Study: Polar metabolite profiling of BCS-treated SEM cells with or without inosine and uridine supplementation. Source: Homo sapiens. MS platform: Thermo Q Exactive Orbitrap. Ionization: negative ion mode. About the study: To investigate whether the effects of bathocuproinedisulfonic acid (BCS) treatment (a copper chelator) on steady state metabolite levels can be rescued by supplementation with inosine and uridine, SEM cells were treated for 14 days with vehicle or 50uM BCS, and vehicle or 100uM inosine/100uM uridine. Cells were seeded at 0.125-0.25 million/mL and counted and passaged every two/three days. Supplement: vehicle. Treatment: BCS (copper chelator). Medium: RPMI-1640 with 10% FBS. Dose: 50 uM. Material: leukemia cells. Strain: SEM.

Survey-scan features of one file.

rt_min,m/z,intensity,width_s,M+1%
12.44,272.992,2.6e4,5,-
12.46,515.088,1.5e5,26,-
12.46,175.018,6.8e4,17,-
12.46,495.080,5.1e4,38,-
12.46,178.016,4.0e4,102,-
12.46,124.018,3.3e4,11,-
12.46,207.030,2.9e4,8,-
12.46,345.047,2.7e4,11,-
12.48,99.009,5.9e5,19,-
12.48,543.951,4.3e5,34,-
12.48,356.026,7.8e4,20,-
12.48,411.047,5.2e4,22,-
12.48,85.004,4.4e4,88,-
12.48,393.067,4.4e4,14,-
12.48,505.064,4.4e4,23,-
12.48,317.052,3.3e4,13,-
12.50,349.041,1.1e6,18,15
12.50,503.981,3.2e5,30,-
12.50,313.040,2.7e5,22,-
12.50,345.058,2.1e5,14,-
12.50,271.473,1.9e5,26,34
12.50,545.950,8.4e4,23,-
12.50,299.880,4.6e4,20,-
12.50,277.020,4.4e4,14,-
12.50,416.947,4.4e4,26,-
12.50,112.042,4.1e4,22,-
12.50,124.042,4.1e4,31,-
12.50,167.995,2.6e4,8,-
12.52,392.036,6.5e4,44,-
12.52,193.025,5.2e4,84,-
12.52,375.105,4.3e4,11,-
12.52,130.016,3.6e4,19,-
12.52,208.987,3.4e4,32,-
12.52,315.036,2.7e4,10,-
12.54,426.937,4.8e5,54,-
12.54,71.014,1.5e5,29,-
12.54,341.015,7.0e4,18,-
12.54,405.067,5.8e4,78,-
12.54,200.009,4.0e4,11,-
12.54,356.976,3.6e4,23,-
